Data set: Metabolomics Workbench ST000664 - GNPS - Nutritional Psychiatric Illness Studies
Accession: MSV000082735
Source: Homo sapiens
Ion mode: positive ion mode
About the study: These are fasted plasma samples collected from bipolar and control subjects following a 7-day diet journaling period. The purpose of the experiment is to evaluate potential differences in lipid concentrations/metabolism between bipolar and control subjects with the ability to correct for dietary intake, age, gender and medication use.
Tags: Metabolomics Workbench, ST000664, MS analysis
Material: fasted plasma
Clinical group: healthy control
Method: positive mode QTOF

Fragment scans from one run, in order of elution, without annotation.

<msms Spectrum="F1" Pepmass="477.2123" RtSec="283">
<mzs>417.1595 335.1778 361.0985 279.1151 271.2068 223.0517 305.0367 215.1435</mzs>
<intensities>100 57 37 29 20 16 15 12</intensities>
</msms>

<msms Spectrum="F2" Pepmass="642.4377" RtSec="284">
<mzs>505.3517 642.4387 385.2953 625.4077 487.3427 239.2369 105.0705 519.3024</mzs>
<intensities>100 68 50 48 40 21 9 5</intensities>
</msms>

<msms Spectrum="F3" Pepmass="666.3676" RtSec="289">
<mzs>666.3697 621.3118 509.1841 565.2472</mzs>
<intensities>100 99 12 9</intensities>
</msms>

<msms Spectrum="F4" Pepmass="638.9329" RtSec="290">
<mzs>622.3153 621.3109 509.1870 565.2491 510.1905 566.2527 453.1250 335.1786 279.1160 223.0531 271.2065 454.1290 336.1815</mzs>
<intensities>100 90 54 34 30 26 18 13 12 12 8 7 5</intensities>
</msms>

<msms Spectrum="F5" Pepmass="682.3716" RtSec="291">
<mzs>622.3140 682.3679 566.2519 510.1868 621.3096 509.1846 59.0621 623.3168 565.2450</mzs>
<intensities>100 95 18 17 17 11 6 4 4</intensities>
</msms>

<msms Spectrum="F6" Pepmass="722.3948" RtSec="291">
<mzs>621.3111 538.4484 509.1916 100.1134 621.2919 623.3239 565.2317 621.3412 621.3622 83.0879 102.0928 663.4544 623.2899 101.1194 184.0725 433.1513</mzs>
<intensities>100 56 54 38 32 27 25 20 20 17 16 14 13 12 9 8</intensities>
</msms>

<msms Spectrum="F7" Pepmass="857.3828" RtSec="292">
<mzs>237.0833 857.3851 195.0359 643.2891</mzs>
<intensities>100 53 18 9</intensities>
</msms>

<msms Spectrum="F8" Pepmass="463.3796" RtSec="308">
<mzs>463.3837 342.0204 445.3724 446.1231 445.3572 430.0927 417.3727 177.0917 59.0631 137.0639 403.3822 223.0694 430.0824 428.3660 403.3609 399.3488 307.2943 385.3450</mzs>
<intensities>100 68 51 24 24 17 16 16 14 13 13 12 10 10 10 10 8 6</intensities>
</msms>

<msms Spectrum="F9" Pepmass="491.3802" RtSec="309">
<mzs>491.3871 59.0627 431.1851 195.0411 100.1139 217.0214</mzs>
<intensities>100 47 7 5 3 3</intensities>
</msms>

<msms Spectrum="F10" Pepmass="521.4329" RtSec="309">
<mzs>521.4343 59.0624 195.0379 503.4084 503.3292 480.3304 116.9672</mzs>
<intensities>100 34 15 12 9 7 3</intensities>
</msms>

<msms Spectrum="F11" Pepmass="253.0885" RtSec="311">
<mzs>195.0364 116.9678 59.0628 253.0913 134.9781</mzs>
<intensities>100 67 40 15 7</intensities>
</msms>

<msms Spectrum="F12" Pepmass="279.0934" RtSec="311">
<mzs>279.0918 201.0464 98.9758 149.0236 158.9975 159.0320 219.0540 173.0531 219.0184 177.0433 177.0058 219.0952 171.0317 121.0270 205.0834</mzs>
<intensities>100 50 50 33 30 13 10 6 6 5 4 3 3 2 2</intensities>
</msms>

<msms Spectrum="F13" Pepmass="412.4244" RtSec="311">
<mzs>59.0621 293.0029 232.9806 217.0161 412.4269 218.0193 367.3788 292.0314 352.0507 395.4050 395.3784 292.9945 148.8879 100.1180 395.3629 100.1099 233.1930</mzs>
<intensities>100 95 88 65 58 56 51 33 32 30 23 13 12 8 8 7 6</intensities>
</msms>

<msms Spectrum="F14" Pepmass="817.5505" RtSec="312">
<mzs>817.5551 688.3990 632.3321 219.1733 576.2722 744.4739 697.5283 713.4892 475.2628 470.2332 744.4462 163.1108 444.2196 800.5330 759.5621 503.2950 697.5508 800.5052</mzs>
<intensities>100 48 22 15 12 11 10 9 7 6 5 4 4 4 3 3 3 3</intensities>
</msms>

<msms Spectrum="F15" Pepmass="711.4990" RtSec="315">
<mzs>711.4945 638.4468 514.4617 59.0625 514.4841 709.2206 514.4442 411.0437 184.0726 675.5356</mzs>
<intensities>100 10 7 4 4 4 3 2 1 1</intensities>
</msms>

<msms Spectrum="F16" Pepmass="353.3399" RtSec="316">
<mzs>232.9849 293.0077 146.8740 311.0188 148.8894 251.0074 336.2994 250.9920 69.0727 195.0340 59.0627</mzs>
<intensities>100 97 31 29 24 17 13 13 12 8 6</intensities>
</msms>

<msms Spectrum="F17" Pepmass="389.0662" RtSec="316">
<mzs>195.0364 116.9683 371.0547 389.0651</mzs>
<intensities>100 28 19 7</intensities>
</msms>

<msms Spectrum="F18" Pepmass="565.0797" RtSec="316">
<mzs>371.0540 195.0365 329.0104 310.9987 353.0535 268.9513</mzs>
<intensities>100 27 16 6 5 5</intensities>
</msms>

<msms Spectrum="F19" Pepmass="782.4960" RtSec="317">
<mzs>697.5264 782.5067 638.4462 184.0738 514.4650 638.4683 617.4105</mzs>
<intensities>100 56 20 18 14 9 6</intensities>
</msms>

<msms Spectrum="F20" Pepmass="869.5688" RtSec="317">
<mzs>675.5471 184.0738 697.5260</mzs>
<intensities>100 22 4</intensities>
</msms>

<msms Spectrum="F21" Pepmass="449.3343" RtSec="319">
<mzs>59.0621 449.3387 195.0332 116.9666</mzs>
<intensities>100 71 13 7</intensities>
</msms>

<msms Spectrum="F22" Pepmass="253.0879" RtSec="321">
<mzs>195.0367 116.9683 59.0628 253.0908 134.9786</mzs>
<intensities>100 67 48 12 6</intensities>
</msms>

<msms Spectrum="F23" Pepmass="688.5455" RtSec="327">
<mzs>688.5380 184.0728 185.0811 671.4822 195.0342 503.3104</mzs>
<intensities>100 40 20 12 8 4</intensities>
</msms>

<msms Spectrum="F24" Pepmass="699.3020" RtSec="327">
<mzs>640.4644 516.4769 516.4609 654.4394 184.0672 195.0394 119.0872</mzs>
<intensities>100 45 34 25 20 7 5</intensities>
</msms>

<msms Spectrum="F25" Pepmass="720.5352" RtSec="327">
<mzs>720.5327 621.3451 518.4901 690.9967 500.4843 184.0728 680.4378 518.5092 680.4121 461.7850 654.4124 619.3398 280.2634 86.1003</mzs>
<intensities>100 16 11 11 10 7 7 3 2 2 1 1 1 1</intensities>
</msms>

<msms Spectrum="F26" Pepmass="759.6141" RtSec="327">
<mzs>701.5602 184.0736</mzs>
<intensities>100 33</intensities>
</msms>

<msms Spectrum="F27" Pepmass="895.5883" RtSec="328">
<mzs>701.5613 184.0732 895.5809</mzs>
<intensities>100 27 12</intensities>
</msms>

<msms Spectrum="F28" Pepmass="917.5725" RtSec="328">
<mzs>723.5403 664.4708 917.5650 540.4800</mzs>
<intensities>100 15 11 7</intensities>
</msms>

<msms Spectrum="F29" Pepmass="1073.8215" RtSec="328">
<mzs>723.5411 1073.8123 664.4759 540.4762 724.5458 721.1858</mzs>
<intensities>100 77 33 15 7 5</intensities>
</msms>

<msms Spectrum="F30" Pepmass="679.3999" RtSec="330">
<mzs>184.0736 185.0761 59.0625 621.3492 186.0758</mzs>
<intensities>100 22 21 11 4</intensities>
</msms>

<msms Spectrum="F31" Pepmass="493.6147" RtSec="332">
<mzs>476.3017 430.3675 364.1790 420.2325 448.3576 363.1737 463.3786 430.3867 419.2267 165.0893 367.3574 308.1022 308.1220 251.0481 195.0354</mzs>
<intensities>100 93 84 26 23 22 14 14 9 8 8 8 8 6 5</intensities>
</msms>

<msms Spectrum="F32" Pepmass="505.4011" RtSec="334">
<mzs>59.0622 505.4016</mzs>
<intensities>100 73</intensities>
</msms>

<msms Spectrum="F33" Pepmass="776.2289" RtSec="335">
<mzs>776.2353 371.1018 355.0706 184.0735 429.0902 445.1223 503.1087 741.1913 281.0522 341.0210 519.1405 267.0013 223.0654 297.0841 185.0761 593.4518 299.0590 359.0352</mzs>
<intensities>100 39 35 22 21 18 16 15 14 11 6 6 6 6 4 2 2 2</intensities>
</msms>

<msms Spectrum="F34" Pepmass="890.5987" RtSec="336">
<mzs>613.5198 873.5507 327.2901</mzs>
<intensities>100 16 6</intensities>
</msms>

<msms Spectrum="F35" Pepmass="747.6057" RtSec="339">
<mzs>689.5595 747.6020 184.0741</mzs>
<intensities>100 50 37</intensities>
</msms>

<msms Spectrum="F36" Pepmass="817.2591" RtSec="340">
<mzs>817.2631 759.5779 758.5728 59.0625 184.0736 219.1769 800.5410 712.5507 371.0697 195.0394 652.4600 628.5440 605.0259 708.5403 470.2303 179.1126 184.0894 800.5237</mzs>
<intensities>100 16 8 7 6 5 4 3 3 2 2 2 2 2 1 1 1 1</intensities>
</msms>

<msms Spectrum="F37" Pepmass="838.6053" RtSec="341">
<mzs>780.5542 838.6066 184.0735 578.5237</mzs>
<intensities>100 22 14 9</intensities>
</msms>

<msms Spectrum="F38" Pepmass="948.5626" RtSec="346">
<mzs>754.5408 948.5674 184.0731</mzs>
<intensities>100 32 10</intensities>
</msms>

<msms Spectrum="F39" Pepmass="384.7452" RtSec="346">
<mzs>319.1974 384.7502 293.1862 337.2112 163.0224 267.1757 267.1575 86.0968</mzs>
<intensities>100 26 11 10 9 6 5 4</intensities>
</msms>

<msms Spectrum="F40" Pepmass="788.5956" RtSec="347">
<mzs>730.5387 788.5917 184.0735</mzs>
<intensities>100 26 15</intensities>
</msms>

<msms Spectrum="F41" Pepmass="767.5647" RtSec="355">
<mzs>184.0744 756.5486 626.5170 756.5348 709.5513 595.4745 578.5297 756.5750 578.5084 756.5889 719.4636 644.4419 578.5497</mzs>
<intensities>100 77 57 51 40 25 24 21 18 14 14 13 12</intensities>
</msms>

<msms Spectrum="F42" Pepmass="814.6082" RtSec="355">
<mzs>756.5553 814.6064 184.0742</mzs>
<intensities>100 15 13</intensities>
</msms>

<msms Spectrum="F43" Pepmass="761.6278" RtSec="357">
<mzs>703.5760 184.0742 761.6278</mzs>
<intensities>100 30 13</intensities>
</msms>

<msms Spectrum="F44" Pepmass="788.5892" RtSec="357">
<mzs>730.5378 184.0736 603.5361 647.5059</mzs>
<intensities>100 86 25 11</intensities>
</msms>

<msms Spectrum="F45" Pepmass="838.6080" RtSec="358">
<mzs>780.5545 838.6073 184.0744</mzs>
<intensities>100 15 12</intensities>
</msms>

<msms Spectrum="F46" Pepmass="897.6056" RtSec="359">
<mzs>703.5759 184.0738 897.6047</mzs>
<intensities>100 19 19</intensities>
</msms>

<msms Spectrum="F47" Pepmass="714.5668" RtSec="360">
<mzs>703.5750 666.4850 184.0732 714.5569 542.4909 573.4879</mzs>
<intensities>100 38 35 28 25 17</intensities>
</msms>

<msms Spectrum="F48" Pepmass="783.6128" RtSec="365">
<mzs>184.0741 185.0774 781.0568 125.0011</mzs>
<intensities>100 37 12 6</intensities>
</msms>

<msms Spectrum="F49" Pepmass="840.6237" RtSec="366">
<mzs>782.5696 840.6226 184.0746</mzs>
<intensities>100 15 12</intensities>
</msms>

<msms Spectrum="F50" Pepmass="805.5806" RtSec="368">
<mzs>746.4825 622.4899 184.0734 600.5106 621.4869 745.4819 146.9817 747.5627 782.5800</mzs>
<intensities>100 82 32 14 12 9 8 5 5</intensities>
</msms>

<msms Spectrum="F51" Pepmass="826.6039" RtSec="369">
<mzs>768.5558 826.5987 184.0739</mzs>
<intensities>100 57 17</intensities>
</msms>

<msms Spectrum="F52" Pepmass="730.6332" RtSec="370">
<mzs>184.0738 185.0767 712.5841</mzs>
<intensities>100 22 5</intensities>
</msms>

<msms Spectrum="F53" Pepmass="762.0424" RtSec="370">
<mzs>762.0513 703.5778 184.0732 756.5576 704.5665 704.5899 756.5358 502.3471 124.9993 478.3372 185.0789</mzs>
<intensities>100 69 38 9 5 4 3 3 3 3 3</intensities>
</msms>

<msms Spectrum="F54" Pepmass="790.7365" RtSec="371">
<mzs>732.5570 369.3530 184.0736 404.3914 782.5752</mzs>
<intensities>100 47 22 17 7</intensities>
</msms>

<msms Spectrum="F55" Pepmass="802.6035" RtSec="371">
<mzs>744.5557 184.0734 619.4683 743.4617</mzs>
<intensities>100 17 12 11</intensities>
</msms>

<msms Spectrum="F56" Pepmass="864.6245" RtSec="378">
<mzs>806.5709 864.6230 184.0734</mzs>
<intensities>100 17 11</intensities>
</msms>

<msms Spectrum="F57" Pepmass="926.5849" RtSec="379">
<mzs>732.5543 926.5876 184.0735</mzs>
<intensities>100 24 11</intensities>
</msms>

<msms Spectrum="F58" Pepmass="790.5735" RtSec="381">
<mzs>790.5704 782.5693 605.5490 184.0735 758.5690 732.5493</mzs>
<intensities>100 81 29 28 8 5</intensities>
</msms>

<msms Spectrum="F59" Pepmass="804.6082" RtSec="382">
<mzs>621.4847 745.4771 184.0735 758.5693 759.5750 783.5721 782.5714 599.5039 146.9819 784.5762</mzs>
<intensities>100 95 28 27 25 24 17 9 5 4</intensities>
</msms>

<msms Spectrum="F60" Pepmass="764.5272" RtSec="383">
<mzs>764.5330 623.5039 579.5357</mzs>
<intensities>100 96 59</intensities>
</msms>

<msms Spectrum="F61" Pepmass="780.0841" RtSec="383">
<mzs>759.5735 758.5693 184.0738 760.5771 721.4797 597.4880 185.0764</mzs>
<intensities>100 68 58 53 14 11 7</intensities>
</msms>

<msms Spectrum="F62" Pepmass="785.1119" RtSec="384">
<mzs>184.0733 185.0761 186.0773</mzs>
<intensities>100 29 13</intensities>
</msms>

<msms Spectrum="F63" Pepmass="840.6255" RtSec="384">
<mzs>782.5693 840.6180 184.0732</mzs>
<intensities>100 18 13</intensities>
</msms>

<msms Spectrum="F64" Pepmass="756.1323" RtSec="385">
<mzs>184.0733</mzs>
<intensities>100</intensities>
</msms>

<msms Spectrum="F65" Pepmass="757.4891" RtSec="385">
<mzs>184.0730 185.0751</mzs>
<intensities>100 15</intensities>
</msms>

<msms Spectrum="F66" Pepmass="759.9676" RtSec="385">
<mzs>184.0733 185.0762 125.0005 757.1398 86.0976</mzs>
<intensities>100 35 9 8 4</intensities>
</msms>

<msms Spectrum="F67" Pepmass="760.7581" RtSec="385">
<mzs>184.0730 185.0759 186.0778 758.1395 125.0000</mzs>
<intensities>100 57 34 14 7</intensities>
</msms>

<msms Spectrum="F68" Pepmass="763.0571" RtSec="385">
<mzs>184.0739 186.0785 185.0778 760.5813 187.0813 124.9989</mzs>
<intensities>100 51 49 22 10 5</intensities>
</msms>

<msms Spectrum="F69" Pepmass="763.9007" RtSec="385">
<mzs>623.5029 579.5348 184.0727 186.0782 185.0757 187.0800 188.0814</mzs>
<intensities>100 93 58 41 34 14 5</intensities>
</msms>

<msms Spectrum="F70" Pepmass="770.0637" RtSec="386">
<mzs>758.5687 759.5731 184.0733 580.5392 721.4807 597.4844 770.0596 722.4778 598.4880 581.5385 760.5746 761.5808 575.5090</mzs>
<intensities>100 88 40 25 15 12 11 10 9 8 6 4 4</intensities>
</msms>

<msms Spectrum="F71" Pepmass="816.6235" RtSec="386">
<mzs>758.5701 816.6228 184.0735</mzs>
<intensities>100 15 15</intensities>
</msms>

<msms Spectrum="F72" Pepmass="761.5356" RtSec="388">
<mzs>184.0741 185.0771 186.0784 759.1372 187.0809</mzs>
<intensities>100 47 34 6 5</intensities>
</msms>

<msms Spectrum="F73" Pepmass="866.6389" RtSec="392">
<mzs>808.5866 866.6379 184.0733</mzs>
<intensities>100 16 11</intensities>
</msms>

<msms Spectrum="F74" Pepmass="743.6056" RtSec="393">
<mzs>743.6019 602.5242 184.0743 601.5199</mzs>
<intensities>100 62 35 5</intensities>
</msms>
